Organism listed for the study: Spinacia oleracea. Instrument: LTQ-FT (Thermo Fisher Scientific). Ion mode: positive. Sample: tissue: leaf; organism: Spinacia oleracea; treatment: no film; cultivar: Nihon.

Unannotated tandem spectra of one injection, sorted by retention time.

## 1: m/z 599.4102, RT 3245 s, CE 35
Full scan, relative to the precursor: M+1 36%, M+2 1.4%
507.352: 100
581.410: 63
221.234: 34
391.367: 19
419.410: 17
563.453: 14
223.284: 14
543.224: 13
377.294: 12
209.248: 10

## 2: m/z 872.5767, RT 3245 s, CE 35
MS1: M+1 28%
593.249: 100
533.223: 68
594.246: 29
592.321: 24
534.294: 21
561.253: 3

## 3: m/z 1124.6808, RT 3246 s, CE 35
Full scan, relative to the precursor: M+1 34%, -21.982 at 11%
1066.533: 100
1065.579: 76
1106.594: 27
1105.554: 18
995.511: 8
1067.548: 8
994.539: 7
1038.489: 6
1037.482: 4
1096.523: 4

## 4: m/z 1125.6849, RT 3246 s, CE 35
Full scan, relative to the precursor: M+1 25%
1067.534: 100
1066.484: 58
1107.544: 28
1106.549: 12
996.508: 8
995.580: 6
1039.617: 6
1068.531: 5
1097.554: 4
1038.657: 3

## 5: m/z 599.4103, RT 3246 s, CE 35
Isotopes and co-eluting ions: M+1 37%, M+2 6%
507.245: 100
581.405: 94
543.445: 22
209.177: 22
419.289: 21
391.147: 16
281.227: 15
235.246: 14
223.234: 13
563.506: 13

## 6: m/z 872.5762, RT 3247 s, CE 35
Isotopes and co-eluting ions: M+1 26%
593.286: 100
533.294: 65
594.247: 29
592.260: 20
534.333: 20

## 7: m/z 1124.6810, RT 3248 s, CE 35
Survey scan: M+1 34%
1066.570: 100
1106.577: 27
1065.710: 26
995.566: 9
1067.572: 7
1038.531: 6
1105.652: 4
1096.604: 3
864.417: 3
994.699: 3

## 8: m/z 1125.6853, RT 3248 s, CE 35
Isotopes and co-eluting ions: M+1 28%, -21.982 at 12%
1067.575: 100
1066.659: 40
1107.522: 31
996.530: 8
1106.519: 6
1068.533: 6
1039.624: 6
1065.650: 4
995.481: 4
1097.635: 4

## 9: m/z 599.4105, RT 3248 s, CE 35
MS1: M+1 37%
507.269: 100
581.403: 88
221.193: 55
391.254: 22
247.174: 20
207.214: 19
299.177: 19
419.229: 18
387.422: 18
431.194: 17

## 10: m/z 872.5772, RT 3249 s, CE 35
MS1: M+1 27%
593.264: 100
533.294: 63
594.218: 29
534.278: 20
592.201: 19

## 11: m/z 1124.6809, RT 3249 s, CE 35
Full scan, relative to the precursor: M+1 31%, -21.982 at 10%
1066.532: 100
1065.497: 53
1106.558: 29
1105.512: 12
995.551: 8
1067.491: 8
1038.588: 6
994.532: 6
1096.596: 4
864.492: 3

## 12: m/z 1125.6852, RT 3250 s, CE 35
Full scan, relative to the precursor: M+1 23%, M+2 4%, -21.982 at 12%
1067.545: 100
1066.527: 37
1107.534: 27
996.585: 8
1106.510: 7
1039.567: 5
1068.546: 5
995.644: 4
1097.629: 3
950.486: 2

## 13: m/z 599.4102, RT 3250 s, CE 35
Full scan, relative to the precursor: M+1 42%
581.388: 100
507.307: 76
221.108: 42
299.238: 32
419.350: 31
525.306: 28
377.320: 22
391.339: 20
287.280: 18
543.537: 18

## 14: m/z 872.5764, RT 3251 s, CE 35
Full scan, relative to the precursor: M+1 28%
593.307: 100
533.278: 70
594.240: 31
592.441: 30
534.289: 22
561.291: 2

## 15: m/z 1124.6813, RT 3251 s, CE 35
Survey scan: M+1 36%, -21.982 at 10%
1066.587: 100
1065.702: 29
1106.625: 27
995.575: 9
1067.539: 7
1038.620: 7
1105.757: 6
1096.509: 5
864.433: 3
994.528: 3

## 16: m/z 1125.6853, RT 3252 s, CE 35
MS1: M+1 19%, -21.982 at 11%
1067.604: 100
1066.693: 92
1107.581: 33
1106.569: 19
996.483: 8
1039.545: 7
995.512: 7
1065.654: 7
1038.444: 6
1068.563: 6

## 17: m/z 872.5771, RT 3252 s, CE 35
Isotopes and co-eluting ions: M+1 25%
593.312: 100
533.318: 71
594.236: 33
592.470: 28
534.304: 22
561.236: 2

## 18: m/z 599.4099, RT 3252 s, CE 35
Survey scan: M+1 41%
581.397: 100
507.407: 44
543.226: 39
221.278: 38
419.335: 25
299.118: 20
391.262: 20
431.246: 18
563.332: 17
275.211: 16

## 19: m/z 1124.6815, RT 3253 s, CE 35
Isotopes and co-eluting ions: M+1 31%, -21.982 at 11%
1065.616: 100
1066.555: 98
1106.582: 26
1105.533: 24
995.592: 9
994.537: 9
1038.596: 7
1067.523: 6
1037.643: 5
863.438: 4

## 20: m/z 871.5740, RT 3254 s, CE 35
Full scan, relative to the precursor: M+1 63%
593.231: 100
533.308: 70
592.216: 22

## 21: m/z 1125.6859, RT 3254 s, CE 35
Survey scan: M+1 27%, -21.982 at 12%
1067.576: 100
1107.612: 28
1066.720: 27
996.529: 8
1068.583: 5
1039.629: 5
1065.877: 4
1106.560: 4
1097.653: 4
995.700: 4

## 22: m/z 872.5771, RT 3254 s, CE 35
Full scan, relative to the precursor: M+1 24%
593.301: 100
533.282: 70
594.250: 31
592.445: 27
534.242: 22
561.344: 2

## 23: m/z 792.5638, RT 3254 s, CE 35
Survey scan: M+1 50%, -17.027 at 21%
613.537: 100
595.448: 33
757.316: 19
612.898: 8
433.334: 6
389.294: 6
417.177: 6
259.188: 6
337.202: 6
335.169: 5

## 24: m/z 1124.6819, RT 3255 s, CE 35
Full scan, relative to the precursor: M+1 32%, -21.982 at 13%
1066.521: 100
1065.494: 35
1106.618: 23
1105.784: 11
995.563: 8
1067.557: 7
1038.575: 5
1096.646: 4
994.495: 4
864.525: 3

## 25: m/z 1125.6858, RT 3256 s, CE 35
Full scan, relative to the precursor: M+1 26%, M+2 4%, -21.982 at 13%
1067.594: 100
1066.726: 74
1107.569: 35
1065.984: 17
1106.542: 15
996.487: 9
1039.563: 7
1068.628: 6
995.509: 5
1097.573: 4

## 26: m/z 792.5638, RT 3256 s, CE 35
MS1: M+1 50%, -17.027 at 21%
613.417: 100
595.210: 18
335.274: 12
757.113: 8
299.194: 6
223.280: 4
595.901: 4
389.411: 3
543.354: 3
333.295: 3

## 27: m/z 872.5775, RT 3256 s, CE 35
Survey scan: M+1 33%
593.301: 100
533.263: 67
594.247: 28
592.421: 26
534.281: 21

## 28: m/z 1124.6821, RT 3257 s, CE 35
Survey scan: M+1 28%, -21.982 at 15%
1066.547: 100
1065.643: 52
1106.589: 31
995.569: 9
1105.587: 9
1067.559: 7
1038.561: 6
994.495: 4
1096.606: 4
864.529: 4

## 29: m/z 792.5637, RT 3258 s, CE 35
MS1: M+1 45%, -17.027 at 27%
613.302: 100
757.038: 18
595.488: 12
335.351: 11
543.320: 11
503.482: 6
459.889: 5
539.524: 4
383.191: 4
475.464: 3

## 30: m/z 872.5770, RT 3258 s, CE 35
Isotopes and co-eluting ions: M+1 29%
593.269: 100
533.289: 64
594.270: 29
592.247: 19
534.286: 19

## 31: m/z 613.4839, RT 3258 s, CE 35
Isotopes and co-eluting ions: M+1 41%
595.368: 100
521.453: 58
539.401: 38
503.387: 31
489.392: 13
335.342: 11
337.362: 11
517.380: 9
529.440: 8
543.397: 8

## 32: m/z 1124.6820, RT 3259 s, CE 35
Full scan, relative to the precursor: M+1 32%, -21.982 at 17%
1066.545: 100
1065.542: 79
1106.578: 26
1105.600: 19
995.538: 9
994.547: 8
1067.523: 6
1038.555: 6
1037.605: 5
863.560: 4

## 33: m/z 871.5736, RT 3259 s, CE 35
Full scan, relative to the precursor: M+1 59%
593.306: 100
533.264: 79
592.447: 31
561.325: 2

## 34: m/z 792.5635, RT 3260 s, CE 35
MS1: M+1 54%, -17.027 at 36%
613.315: 100
757.315: 21
595.147: 10
335.399: 8
521.714: 6
337.286: 6
333.328: 5
485.288: 5
489.275: 5
315.274: 5

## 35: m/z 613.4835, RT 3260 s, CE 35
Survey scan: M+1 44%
595.508: 100
521.365: 54
539.385: 30
503.326: 25
489.431: 10
529.405: 10
557.456: 10
577.400: 9
335.256: 9
543.385: 8

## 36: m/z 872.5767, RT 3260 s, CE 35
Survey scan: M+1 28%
593.311: 100
533.215: 67
594.252: 32
592.425: 26
534.252: 23

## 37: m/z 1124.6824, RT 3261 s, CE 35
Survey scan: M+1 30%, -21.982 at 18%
1066.564: 100
1065.649: 56
1106.558: 27
1105.536: 10
995.547: 9
1067.573: 7
1038.610: 5
994.497: 4
1096.533: 4
864.442: 4

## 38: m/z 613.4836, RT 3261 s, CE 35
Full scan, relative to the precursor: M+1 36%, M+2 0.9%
595.463: 100
521.350: 53
539.382: 26
503.315: 19
335.243: 11
337.398: 9
489.411: 8
557.383: 8
451.311: 8
529.389: 7

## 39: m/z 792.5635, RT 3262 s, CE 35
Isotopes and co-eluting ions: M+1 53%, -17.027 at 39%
613.466: 100
757.246: 27
595.381: 21
539.569: 10
529.428: 9
531.576: 7
335.386: 7
311.361: 4
243.168: 4
503.257: 4

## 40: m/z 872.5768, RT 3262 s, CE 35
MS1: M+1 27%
593.271: 100
533.323: 66
594.246: 29
534.304: 21
592.251: 19
561.300: 2

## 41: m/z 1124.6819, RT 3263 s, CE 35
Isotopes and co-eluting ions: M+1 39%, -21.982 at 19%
1066.506: 100
1065.528: 69
1106.587: 26
1105.615: 16
995.542: 8
1067.527: 6
1038.569: 6
994.620: 5
1037.510: 4
1096.607: 4

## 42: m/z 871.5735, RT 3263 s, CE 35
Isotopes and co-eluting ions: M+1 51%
593.297: 100
533.231: 79
592.397: 30

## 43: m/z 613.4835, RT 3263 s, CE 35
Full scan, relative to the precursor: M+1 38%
595.354: 100
521.364: 57
539.450: 35
503.407: 26
335.343: 11
337.334: 11
489.415: 11
557.380: 10
577.372: 9
529.382: 8

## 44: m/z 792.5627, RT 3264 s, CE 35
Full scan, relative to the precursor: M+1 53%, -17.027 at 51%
613.395: 100
595.586: 19
757.350: 17
335.307: 11
594.876: 9
317.363: 6
771.388: 6
539.413: 5
503.366: 4
529.296: 3

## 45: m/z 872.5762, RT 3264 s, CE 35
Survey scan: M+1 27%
593.242: 100
533.271: 64
594.244: 28
534.294: 20
592.223: 20

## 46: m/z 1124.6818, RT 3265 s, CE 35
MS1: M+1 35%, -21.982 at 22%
1066.544: 100
1065.545: 58
1106.545: 25
1105.525: 13
1067.638: 7
995.548: 7
994.613: 6
1038.618: 5
864.429: 4
1096.505: 4

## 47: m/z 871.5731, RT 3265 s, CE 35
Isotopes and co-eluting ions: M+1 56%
593.222: 100
533.275: 69
592.190: 23
561.313: 2

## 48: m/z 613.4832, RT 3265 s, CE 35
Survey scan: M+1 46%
595.368: 100
521.316: 49
539.370: 26
503.330: 23
337.321: 13
335.403: 10
529.356: 10
557.468: 10
577.378: 9
543.434: 8

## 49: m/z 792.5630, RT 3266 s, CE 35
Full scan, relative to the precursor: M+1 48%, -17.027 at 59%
613.371: 100
757.032: 24
595.358: 18
335.043: 9
539.320: 7
341.162: 7
739.406: 7
555.162: 6
531.538: 6
489.403: 6

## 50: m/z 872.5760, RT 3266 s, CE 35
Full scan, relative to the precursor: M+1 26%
593.263: 100
533.275: 67
594.249: 31
592.324: 24
534.311: 20

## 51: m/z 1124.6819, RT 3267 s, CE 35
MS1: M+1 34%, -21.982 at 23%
1066.568: 100
1065.745: 29
1106.575: 26
995.514: 11
1067.514: 7
1038.542: 5
864.432: 4
1105.637: 4
1096.721: 3
949.595: 2

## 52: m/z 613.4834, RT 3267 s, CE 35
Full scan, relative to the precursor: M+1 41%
595.383: 100
521.444: 51
539.498: 32
503.424: 24
335.271: 14
337.249: 12
489.417: 11
543.393: 11
557.330: 10
529.516: 7

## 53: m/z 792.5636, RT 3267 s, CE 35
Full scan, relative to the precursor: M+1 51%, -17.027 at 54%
613.473: 100
595.434: 24
757.458: 11
487.474: 8
335.203: 7
337.278: 6
521.241: 5
535.506: 5
339.418: 5
503.538: 4

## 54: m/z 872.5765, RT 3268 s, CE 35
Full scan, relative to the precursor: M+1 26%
593.309: 100
533.290: 69
594.249: 32
592.430: 26
534.280: 22

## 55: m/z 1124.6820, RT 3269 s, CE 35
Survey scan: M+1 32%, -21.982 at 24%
1066.545: 100
1065.560: 34
1106.569: 28
1067.560: 8
995.525: 8
1105.501: 7
1038.535: 6
1096.632: 4
994.549: 4
864.422: 3

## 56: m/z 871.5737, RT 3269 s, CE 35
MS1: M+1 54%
593.260: 100
533.200: 75
592.329: 28

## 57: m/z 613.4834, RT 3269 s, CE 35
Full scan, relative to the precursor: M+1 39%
595.369: 100
521.479: 50
539.416: 34
503.351: 29
337.276: 14
489.413: 11
557.426: 10
335.289: 10
543.305: 9
475.365: 7

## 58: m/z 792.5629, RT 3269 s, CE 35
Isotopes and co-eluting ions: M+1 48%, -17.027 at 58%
613.406: 100
595.418: 30
521.567: 10
337.082: 8
557.545: 7
335.367: 6
433.519: 5
774.424: 5
690.148: 5
757.068: 5

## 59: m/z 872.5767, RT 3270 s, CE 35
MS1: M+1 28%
593.328: 100
533.311: 68
594.243: 31
592.422: 27
534.246: 21
561.261: 2

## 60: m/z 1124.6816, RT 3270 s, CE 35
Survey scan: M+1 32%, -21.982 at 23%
1066.538: 100
1065.545: 71
1106.591: 27
1105.553: 17
995.564: 8
994.560: 7
1067.548: 7
1038.513: 6
1037.582: 4
864.516: 3

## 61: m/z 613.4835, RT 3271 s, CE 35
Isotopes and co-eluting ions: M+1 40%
595.438: 100
521.453: 52
539.425: 29
503.371: 16
557.413: 10
489.419: 10
335.278: 9
337.291: 9
543.394: 7
333.301: 7

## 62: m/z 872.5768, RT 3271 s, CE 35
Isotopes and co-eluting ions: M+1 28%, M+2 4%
593.265: 100
533.286: 67
594.232: 32
534.275: 23
592.257: 20
561.237: 2

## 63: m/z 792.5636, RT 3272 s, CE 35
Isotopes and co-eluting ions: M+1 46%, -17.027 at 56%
613.421: 100
757.173: 27
503.366: 18
337.298: 15
595.467: 12
521.201: 11
739.637: 7
531.462: 7
493.196: 6
517.378: 6

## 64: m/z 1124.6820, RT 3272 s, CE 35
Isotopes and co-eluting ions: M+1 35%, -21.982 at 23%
1066.577: 100
1106.634: 24
1065.701: 22
995.556: 9
1038.521: 7
1067.682: 6
1105.881: 6
864.539: 4
1096.520: 4
863.394: 3

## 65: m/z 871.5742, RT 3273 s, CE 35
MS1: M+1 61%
593.301: 100
533.239: 74
592.387: 29

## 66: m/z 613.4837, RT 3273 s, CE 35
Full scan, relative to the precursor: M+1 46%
595.382: 100
521.467: 57
539.441: 30
503.434: 29
557.483: 13
489.427: 11
529.365: 11
337.326: 11
335.333: 10
475.364: 8

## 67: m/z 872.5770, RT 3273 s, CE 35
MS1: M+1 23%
593.246: 100
533.284: 64
594.248: 27
592.171: 19
534.315: 18

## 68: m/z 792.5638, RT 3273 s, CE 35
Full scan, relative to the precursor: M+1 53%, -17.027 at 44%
613.554: 100
335.375: 17
595.485: 16
521.577: 9
757.240: 9
675.288: 8
330.885: 5
503.581: 5
491.549: 5
493.331: 5

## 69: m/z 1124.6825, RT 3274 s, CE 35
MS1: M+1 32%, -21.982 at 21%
1066.589: 100
1106.589: 26
1065.687: 23
1067.627: 10
995.497: 10
1038.539: 6
1105.754: 4
1096.608: 3
864.483: 3
1107.677: 3

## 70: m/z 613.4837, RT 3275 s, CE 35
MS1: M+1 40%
595.408: 100
521.454: 49
503.345: 28
539.298: 27
517.383: 10
489.350: 10
337.301: 10
335.280: 9
543.454: 9
577.420: 8

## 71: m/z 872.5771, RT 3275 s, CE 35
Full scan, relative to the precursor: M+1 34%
593.265: 100
533.313: 64
594.257: 29
534.283: 20
592.262: 19
561.263: 2

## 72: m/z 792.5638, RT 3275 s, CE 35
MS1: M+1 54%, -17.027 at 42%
613.540: 100
595.399: 25
757.428: 22
335.257: 20
773.855: 10
287.249: 9
449.285: 6
739.319: 5
721.839: 5
391.407: 5

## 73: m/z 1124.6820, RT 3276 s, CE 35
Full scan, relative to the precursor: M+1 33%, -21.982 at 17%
1066.543: 100
1065.537: 76
1106.588: 26
1105.622: 18
995.535: 9
994.554: 7
1067.559: 6
1038.648: 6
1037.687: 4
863.498: 3

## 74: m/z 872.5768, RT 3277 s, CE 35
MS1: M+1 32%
593.309: 100
533.268: 70
594.247: 31
592.433: 26
534.260: 20

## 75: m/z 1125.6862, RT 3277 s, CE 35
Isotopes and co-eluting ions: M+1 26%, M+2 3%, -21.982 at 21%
1067.549: 100
1066.537: 60
1107.560: 26
1106.515: 12
996.511: 7
1039.564: 5
995.586: 5
1068.705: 5
1097.600: 4
864.474: 3

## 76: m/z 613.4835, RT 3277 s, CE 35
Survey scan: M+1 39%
595.408: 100
521.466: 62
539.323: 37
503.454: 25
489.471: 13
337.241: 13
577.428: 12
515.386: 10
543.241: 10
475.362: 10

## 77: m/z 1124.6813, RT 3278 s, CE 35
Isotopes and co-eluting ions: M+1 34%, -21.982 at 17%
1066.546: 100
1065.571: 62
1106.556: 25
1105.615: 17
995.639: 7
1038.498: 6
1067.541: 6
994.540: 5
1037.592: 4
864.542: 4

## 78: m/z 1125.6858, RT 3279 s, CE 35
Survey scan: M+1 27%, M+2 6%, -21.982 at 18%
1067.547: 100
1066.530: 98
1107.602: 25
1106.606: 22
996.522: 8
995.566: 7
1039.543: 7
1068.562: 5
1038.550: 5
1097.594: 4

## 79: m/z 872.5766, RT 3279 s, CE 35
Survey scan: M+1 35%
593.306: 100
533.262: 70
594.267: 29
592.445: 27
534.284: 20

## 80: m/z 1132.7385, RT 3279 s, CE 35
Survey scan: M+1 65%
862.639: 100

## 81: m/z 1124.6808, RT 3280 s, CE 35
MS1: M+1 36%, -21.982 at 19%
1066.535: 100
1065.534: 64
1106.562: 26
1105.540: 16
995.552: 8
1038.562: 7
994.535: 6
1067.624: 5
1037.554: 3
1096.531: 3

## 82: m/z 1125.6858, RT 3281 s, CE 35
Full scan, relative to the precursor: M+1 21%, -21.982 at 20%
1067.547: 100
1066.709: 40
1107.642: 29
1106.776: 10
996.542: 8
1039.603: 7
1068.617: 5
1065.843: 5
995.663: 5
1097.568: 4

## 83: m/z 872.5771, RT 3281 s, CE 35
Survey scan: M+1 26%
593.250: 100
533.266: 62
594.230: 29
592.247: 19
534.282: 18
561.239: 2

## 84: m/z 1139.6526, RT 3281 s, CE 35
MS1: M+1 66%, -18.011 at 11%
1081.509: 100
1121.556: 33
1082.615: 6
1010.519: 5
1053.540: 4
1122.565: 4
1111.503: 3

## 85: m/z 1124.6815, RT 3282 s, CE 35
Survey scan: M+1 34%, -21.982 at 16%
1066.585: 100
1106.596: 27
1065.725: 26
1067.610: 8
995.566: 8
1038.531: 7
1105.697: 6
864.494: 4
1096.571: 3
994.694: 3

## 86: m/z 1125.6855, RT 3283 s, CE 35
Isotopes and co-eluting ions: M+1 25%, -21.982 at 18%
1067.545: 100
1066.473: 33
1107.635: 24
1106.780: 9
996.549: 8
1039.578: 5
1068.612: 4
1097.565: 4
995.502: 3
1038.717: 3

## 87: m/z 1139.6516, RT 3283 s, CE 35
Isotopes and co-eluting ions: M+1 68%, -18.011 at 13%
1081.495: 100
1121.477: 37
1082.586: 9
1053.489: 5
1010.455: 5
1122.561: 4
1111.563: 3

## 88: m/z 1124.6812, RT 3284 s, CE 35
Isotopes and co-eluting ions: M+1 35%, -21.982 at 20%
1066.526: 100
1065.541: 60
1106.578: 25
1105.572: 13
995.528: 8
994.489: 6
1038.559: 6
1067.546: 5
864.450: 4
863.393: 3

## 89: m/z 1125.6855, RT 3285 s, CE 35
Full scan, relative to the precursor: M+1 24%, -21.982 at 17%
1067.542: 100
1066.505: 59
1107.584: 30
1106.564: 12
996.496: 7
1039.563: 6
995.539: 5
1068.538: 5
1097.600: 4
1038.531: 3

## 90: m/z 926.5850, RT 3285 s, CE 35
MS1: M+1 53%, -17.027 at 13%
585.426: 100
855.610: 58
575.349: 38
599.434: 32
307.157: 11
771.550: 10
567.738: 10
493.310: 9
515.577: 9
379.791: 9

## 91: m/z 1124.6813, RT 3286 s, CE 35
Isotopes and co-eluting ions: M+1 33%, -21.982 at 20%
1066.565: 100
1065.743: 33
1106.614: 27
1067.536: 10
995.492: 8
1038.719: 5
1105.729: 5
994.723: 4
864.489: 4
1096.557: 4

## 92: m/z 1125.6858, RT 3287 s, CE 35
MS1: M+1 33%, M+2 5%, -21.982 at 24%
1067.538: 100
1066.575: 50
1107.598: 28
1106.534: 11
996.489: 7
1039.503: 6
1068.652: 6
995.585: 5
1065.649: 4
1097.604: 4

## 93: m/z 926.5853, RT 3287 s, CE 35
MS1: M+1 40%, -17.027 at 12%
585.465: 100
575.322: 54
855.486: 54
599.592: 29
567.467: 29
675.401: 15
609.935: 10
475.348: 8
693.582: 8
515.657: 7

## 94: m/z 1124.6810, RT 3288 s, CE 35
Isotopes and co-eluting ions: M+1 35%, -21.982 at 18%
1066.554: 100
1065.556: 47
1106.573: 26
1105.557: 12
995.544: 9
1038.531: 6
1067.597: 6
994.575: 5
864.400: 3
1096.541: 3

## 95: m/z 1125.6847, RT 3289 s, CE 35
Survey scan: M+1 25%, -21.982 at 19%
1067.589: 100
1066.713: 30
1107.609: 26
996.582: 9
1039.515: 7
1106.910: 6
1068.555: 6
995.787: 5
1097.598: 4
1063.684: 2

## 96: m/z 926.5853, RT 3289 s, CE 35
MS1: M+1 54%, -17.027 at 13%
585.346: 100
855.504: 54
599.651: 39
575.336: 20
567.221: 18
729.145: 15
511.615: 15
837.563: 12
666.573: 12
771.666: 8

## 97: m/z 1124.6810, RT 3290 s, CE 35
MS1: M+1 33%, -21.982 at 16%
1066.556: 100
1065.483: 56
1106.538: 25
1105.538: 11
1067.513: 7
995.517: 7
1038.523: 7
994.557: 6
864.457: 4
1096.537: 3

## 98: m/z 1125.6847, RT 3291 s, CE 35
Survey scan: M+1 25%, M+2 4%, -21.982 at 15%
1067.540: 100
1066.576: 60
1107.551: 30
1106.539: 15
996.548: 7
1065.807: 7
1039.614: 6
995.608: 6
1068.557: 4
1038.640: 4

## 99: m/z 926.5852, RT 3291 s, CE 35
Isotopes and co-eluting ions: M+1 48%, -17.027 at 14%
585.386: 100
855.635: 98
599.406: 63
567.500: 56
575.506: 34
305.231: 14
837.663: 13
369.419: 12
275.117: 12
667.406: 10

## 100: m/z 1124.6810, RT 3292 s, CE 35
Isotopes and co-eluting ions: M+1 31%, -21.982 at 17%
1066.549: 100
1065.559: 69
1106.560: 28
1105.535: 15
995.588: 8
1067.636: 7
994.528: 7
1038.545: 6
864.484: 4
1037.565: 4

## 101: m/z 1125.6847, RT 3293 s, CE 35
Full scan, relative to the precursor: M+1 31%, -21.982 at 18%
1066.808: 100
1067.629: 80
1107.611: 25
1106.713: 23
1066.064: 19
996.553: 9
995.576: 7
1039.559: 5
1038.588: 4
1068.594: 4

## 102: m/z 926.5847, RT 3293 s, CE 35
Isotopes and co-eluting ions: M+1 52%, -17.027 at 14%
855.513: 100
599.393: 71
585.334: 70
575.377: 40
837.707: 21
335.294: 17
511.397: 13
451.443: 12
908.679: 9
615.605: 8

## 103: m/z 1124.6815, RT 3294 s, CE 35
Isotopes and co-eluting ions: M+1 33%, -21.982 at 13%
1066.562: 100
1065.542: 41
1106.577: 28
995.529: 8
1105.573: 8
1067.611: 7
1038.606: 5
994.505: 4
864.368: 3
1096.606: 3

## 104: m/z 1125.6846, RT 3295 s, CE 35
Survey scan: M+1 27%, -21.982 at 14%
1066.654: 100
1067.527: 68
1106.583: 24
1107.593: 19
1065.724: 9
995.618: 8
1038.530: 6
996.588: 6
1039.575: 5
1096.532: 4

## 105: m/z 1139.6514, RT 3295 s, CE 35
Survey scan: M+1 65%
1081.537: 100
1121.526: 38
1082.495: 8
1010.481: 5
1053.478: 4
1122.624: 3
1111.533: 3
879.355: 2

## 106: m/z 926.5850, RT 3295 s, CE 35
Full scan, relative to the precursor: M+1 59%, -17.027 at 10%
585.497: 100
855.540: 72
575.497: 44
599.407: 37
628.559: 13
567.450: 12
503.417: 11
457.227: 10
729.443: 9
451.522: 7

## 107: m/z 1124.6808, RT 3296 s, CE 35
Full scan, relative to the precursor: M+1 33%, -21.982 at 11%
1066.635: 100
1065.776: 32
1106.603: 25
995.503: 8
1067.657: 7
1105.696: 7
1038.551: 7
864.397: 4
994.641: 4
1096.648: 4

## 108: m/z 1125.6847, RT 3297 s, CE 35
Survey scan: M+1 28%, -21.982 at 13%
1067.556: 100
1066.760: 38
1107.576: 28
996.523: 9
1065.947: 8
1106.760: 8
1039.615: 5
1068.612: 5
995.530: 4
1097.608: 4

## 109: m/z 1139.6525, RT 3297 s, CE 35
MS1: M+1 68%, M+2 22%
1081.481: 100
1121.495: 38
1082.522: 11
1010.456: 5
1122.565: 5
1053.488: 5
1111.622: 3

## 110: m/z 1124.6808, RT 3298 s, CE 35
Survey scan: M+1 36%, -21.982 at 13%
1066.535: 100
1106.623: 26
1065.635: 22
995.565: 9
1067.632: 8
1038.513: 6
1105.889: 6
864.473: 4
1096.612: 4
949.580: 3

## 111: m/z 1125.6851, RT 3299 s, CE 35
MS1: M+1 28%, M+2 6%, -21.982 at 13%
1067.506: 100
1066.577: 90
1107.522: 29
1106.556: 22
1065.825: 10
995.555: 8
996.567: 7
1039.507: 7
1038.546: 5
1068.517: 5

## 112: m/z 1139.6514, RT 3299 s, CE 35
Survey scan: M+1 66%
1081.472: 100
1121.502: 35
1082.531: 10
1053.472: 6
1010.409: 5
1122.520: 4
1111.555: 4
879.513: 2

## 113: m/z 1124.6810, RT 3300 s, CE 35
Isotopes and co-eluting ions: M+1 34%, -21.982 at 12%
1066.564: 100
1106.474: 31
1065.701: 23
1067.528: 9
995.533: 9
1038.506: 7
864.534: 4
1096.584: 3
1062.676: 2
1107.662: 2

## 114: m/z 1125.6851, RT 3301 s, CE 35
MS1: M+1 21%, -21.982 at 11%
1067.600: 100
1066.725: 86
1107.569: 32
1106.640: 16
1065.910: 15
996.571: 9
1039.602: 7
995.584: 7
1038.565: 5
1068.621: 5

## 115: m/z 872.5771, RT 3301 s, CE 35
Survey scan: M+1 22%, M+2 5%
593.233: 100
533.266: 64
594.319: 29
592.240: 19
534.280: 17

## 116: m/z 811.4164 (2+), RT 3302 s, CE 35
736.591: 100
680.055: 65
666.083: 21
1164.442: 18
737.447: 18
722.603: 18
1165.458: 13
788.556: 11
680.972: 10
1221.461: 9

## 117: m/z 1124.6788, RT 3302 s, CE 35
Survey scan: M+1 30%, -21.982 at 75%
1066.542: 100
1065.552: 60
1106.620: 27
1105.600: 14
995.562: 7
1067.682: 7
1038.567: 6
994.620: 5
864.534: 4
1096.596: 4

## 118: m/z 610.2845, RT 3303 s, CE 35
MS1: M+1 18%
448.199: 100
397.188: 87
398.154: 27
449.193: 25
577.213: 19
195.173: 16
365.224: 13
436.128: 12
368.057: 10
578.221: 10
